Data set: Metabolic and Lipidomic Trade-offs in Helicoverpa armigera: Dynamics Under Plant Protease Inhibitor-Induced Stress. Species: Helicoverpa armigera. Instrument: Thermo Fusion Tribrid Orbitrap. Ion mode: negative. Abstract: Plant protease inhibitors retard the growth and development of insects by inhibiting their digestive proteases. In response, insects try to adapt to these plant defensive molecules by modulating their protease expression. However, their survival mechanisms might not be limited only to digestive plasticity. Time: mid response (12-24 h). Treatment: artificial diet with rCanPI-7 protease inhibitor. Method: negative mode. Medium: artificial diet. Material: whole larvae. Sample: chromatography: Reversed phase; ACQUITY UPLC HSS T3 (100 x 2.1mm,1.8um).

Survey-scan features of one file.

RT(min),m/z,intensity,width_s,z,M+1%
9.18,1137.3774,1.2e4,23,-,-
9.18,1074.4141,1.1e4,11,-,-
9.18,591.4265,1.1e4,20,-,-
9.18,689.4250,9.8e3,11,-,-
9.18,855.4009,9.7e3,20,-,-
9.21,617.4208,8.6e4,14,1,43
9.21,635.5010,8.2e4,25,1,36
9.21,647.5009,5.6e4,16,1,39
9.21,607.3922,4.7e4,13,-,-
9.21,870.4519,3.8e4,14,1,63
9.21,589.2975,3.6e4,18,1,31
9.21,938.4394,2.7e4,16,1,63
9.21,731.3983,2.3e4,13,1,37
9.21,1006.4268,2.0e4,11,-,-
9.21,634.4112,1.4e4,11,-,-
9.21,502.8498,1.4e4,61,-,-
9.21,703.4891,1.2e4,27,-,-
9.21,699.3279,1.2e4,11,-,-
9.21,579.8726,1.0e4,97,-,-
9.21,928.8353,9.9e3,52,-,-
9.21,307.1915,9.8e3,97,-,-
9.24,510.8815,1.0e5,104,1,9
9.24,550.4468,3.0e4,11,1,37
9.24,401.9255,2.1e4,101,-,-
9.24,410.3146,2.0e4,27,-,-
9.24,540.4192,1.7e4,11,-,-
9.24,781.4574,1.1e4,11,-,-
9.24,805.4877,9.5e3,36,-,-
9.27,714.5154,4.2e4,20,-,-
9.27,958.5039,3.9e4,14,1,43
9.27,1026.4910,3.0e4,14,1,42
9.27,860.8476,2.2e4,56,-,-
9.27,609.3884,1.8e4,13,-,-
9.27,667.4807,1.8e4,13,-,-
9.27,1094.4781,1.7e4,13,1,81
9.27,1162.4662,1.5e4,11,-,-
9.27,682.5463,1.1e4,25,-,-
9.27,386.9396,1.1e4,38,-,-
9.30,890.5168,6.4e4,16,1,49
9.30,569.3521,4.4e4,13,1,34
9.30,812.5067,3.7e4,23,1,35
9.30,571.4371,3.5e4,43,-,-
9.30,746.4971,3.0e4,36,1,38
9.30,942.5352,2.3e4,18,1,55
9.30,643.4368,1.9e4,13,-,-
9.30,850.8189,1.8e4,47,-,-
9.30,725.5488,1.6e4,16,-,-
9.30,717.4714,1.4e4,16,-,-
9.33,899.4908,6.6e4,16,1,44
9.33,967.4781,3.3e4,18,1,56
9.33,883.4522,2.4e4,14,1,59
9.33,785.4879,2.4e4,13,1,43
9.33,617.4666,2.3e4,14,-,-
9.33,299.0988,1.8e4,125,-,-
9.33,1103.4527,1.8e4,16,-,-
9.33,579.4633,1.3e4,68,-,-
9.33,753.4170,1.2e4,22,-,-
9.33,1171.4400,1.1e4,13,-,-
9.36,629.4672,9.4e4,14,1,35
9.36,881.5189,7.8e4,20,1,48
9.36,409.3112,6.7e4,31,-,-
9.36,818.5561,4.8e4,22,-,-
9.36,661.4823,4.6e4,14,1,36
9.36,1129.4684,2.9e4,20,1,60
9.36,1035.4654,2.1e4,18,1,71
9.36,697.4539,1.4e4,9,-,-
9.36,710.4853,1.4e4,22,-,-
9.36,931.5943,1.0e4,9,-,-
9.39,811.5041,6.0e4,22,-,-
9.39,993.4937,5.7e4,22,1,48
9.39,714.5096,4.9e4,20,1,36
9.39,1061.4812,4.5e4,20,1,48
9.39,741.5529,3.5e4,36,-,-
9.39,912.5589,3.2e4,18,-,-
9.39,659.4665,1.8e4,18,-,-
9.39,980.5460,1.8e4,18,1,56
9.39,1197.4559,1.8e4,16,1,58
9.39,445.3901,1.5e4,18,-,-
9.39,572.4407,1.4e4,45,-,-
9.39,949.5056,1.1e4,18,-,-
9.39,555.4421,1.1e4,32,-,-
9.39,662.8300,1.0e4,90,-,-
9.42,925.5042,9.9e4,20,1,45
9.42,765.5141,2.7e4,23,1,51
9.42,379.2687,1.4e4,117,-,-
9.42,707.4660,1.2e4,17,-,-
9.42,411.3843,1.1e4,14,-,-
9.42,545.4214,1.1e4,45,-,-
9.42,983.4654,1.0e4,7,-,-
9.42,459.8843,9.4e3,27,-,-
9.45,677.5001,7.6e4,14,1,47
9.45,669.4952,5.3e4,14,1,52
9.45,705.5194,5.2e4,16,1,43
9.45,667.4709,3.9e4,13,1,41
9.45,473.3638,3.6e4,13,1,31
9.45,647.4778,1.7e4,15,-,-
9.45,701.4990,1.3e4,9,-,-
9.45,886.5434,1.1e4,11,-,-
9.48,549.2201,8.5e4,16,1,34
9.48,779.4316,7.5e4,24,1,43
9.48,611.4450,4.4e4,29,1,40
9.48,847.4185,3.8e4,22,1,67
9.48,693.4504,3.1e4,20,1,60
9.48,915.4053,2.8e4,20,1,41
9.48,696.4614,1.6e4,11,-,-
9.48,913.5618,1.5e4,16,-,-
9.48,701.4136,1.3e4,9,-,-
9.48,905.3774,1.3e4,13,-,-
9.48,791.4780,1.2e4,14,-,-
9.48,769.4015,1.2e4,17,-,-
9.48,837.3897,1.1e4,17,-,-
9.48,638.4630,1.0e4,9,-,-
9.51,707.5588,8.4e4,24,1,46
9.51,785.5069,6.8e4,17,1,43
9.51,735.5300,6.3e4,15,1,45
9.51,796.5139,5.7e4,20,1,48
9.51,853.4944,4.0e4,15,1,49
9.51,581.4791,2.9e4,38,1,39
9.51,563.4322,2.3e4,60,-,-
9.51,752.4490,2.3e4,15,1,42
9.51,810.5299,2.2e4,18,1,52
9.51,983.3927,2.2e4,18,1,56
9.51,989.4693,2.1e4,11,1,43
9.51,575.4416,1.8e4,18,-,-
9.51,633.4263,1.8e4,24,1,47
9.51,1051.3803,1.6e4,16,-,-
9.51,828.5773,1.5e4,74,-,-
9.51,838.5233,1.3e4,24,-,-
9.51,775.5475,1.3e4,24,-,-
9.51,1057.4569,1.2e4,11,-,-
9.51,1125.4430,1.2e4,7,-,-
9.51,888.4231,1.1e4,9,-,-
9.51,435.3612,9.9e3,16,-,-
9.51,1048.5336,9.6e3,13,-,-
9.54,740.5240,9.9e4,19,1,44
9.54,659.5011,7.0e4,15,1,37
9.54,756.4830,2.2e4,24,-,-
9.54,727.4881,1.1e4,15,-,-
9.57,1171.6863,4.3e4,11,1,63
9.57,947.4505,2.4e4,11,-,-
9.57,649.5173,2.0e4,17,1,43
9.57,552.4630,1.9e4,9,-,-
9.57,710.5365,1.4e4,13,1,67
9.57,692.4749,1.2e4,19,-,-
9.57,1149.6878,1.1e4,8,-,-
9.60,701.4281,8.9e4,11,1,38
9.60,557.4579,7.7e4,32,1,39
9.60,811.4751,5.8e4,15,1,51
9.60,837.4904,5.0e4,15,1,44
9.60,977.6000,3.9e4,11,1,67
9.60,879.4628,3.1e4,11,-,-
9.60,905.4778,2.9e4,15,1,47
9.60,1131.6786,2.3e4,13,1,72
9.60,840.5013,2.2e4,17,-,-
9.60,850.4861,2.1e4,19,1,59
9.60,762.5664,1.9e4,13,-,-
9.60,665.4553,1.4e4,17,-,-
9.60,1015.4376,1.2e4,13,1,70
9.60,581.3846,1.1e4,9,-,-
9.60,454.9270,9.5e3,11,-,-
9.64,766.5033,6.5e4,15,1,43
9.64,381.3375,4.4e4,19,1,29
9.64,740.4877,2.6e4,13,-,-
9.64,617.4409,2.3e4,24,-,-
9.64,973.4651,2.1e4,13,1,59
9.64,806.4991,2.0e4,17,-,-
9.64,1001.4539,2.0e4,10,-,-
9.64,789.4616,1.2e4,15,-,-
9.64,491.2970,1.1e4,11,-,-
9.67,1119.7144,7.7e4,10,1,76
9.67,797.4917,7.3e4,11,1,42
9.67,521.4213,6.1e4,20,1,37
9.67,865.4790,5.0e4,10,1,43
9.67,537.4528,4.4e4,22,1,41
9.67,933.4665,4.0e4,13,1,38
9.67,1165.7203,3.5e4,10,1,66
9.67,747.5299,3.1e4,17,1,36
9.67,423.3094,2.5e4,17,-,-
9.67,881.4670,2.1e4,10,-,-
9.67,787.4635,1.6e4,7,-,-
9.67,1069.4415,1.3e4,10,-,-
9.67,908.4884,1.3e4,20,-,-
9.67,405.3375,1.2e4,13,-,-
9.67,830.5923,1.2e4,94,-,-
9.67,493.3901,1.0e4,13,-,-
9.70,891.4948,9.4e4,11,1,52
9.70,780.5190,9.2e4,11,1,48
9.70,551.3747,6.2e4,11,1,42
9.70,547.4372,5.5e4,24,1,36
9.70,745.4927,5.3e4,17,-,-
9.70,778.4646,4.7e4,11,1,34
9.70,959.4822,4.4e4,11,1,63
9.70,1027.4693,3.9e4,10,1,60
9.70,723.5094,3.6e4,13,1,53
9.70,826.5609,3.0e4,62,-,-
9.70,868.5364,2.9e4,11,1,49
9.70,828.4811,2.9e4,9,1,65
9.70,813.4797,2.6e4,10,1,74
9.70,1095.4566,2.6e4,11,1,64
9.70,1163.4436,2.5e4,7,-,-
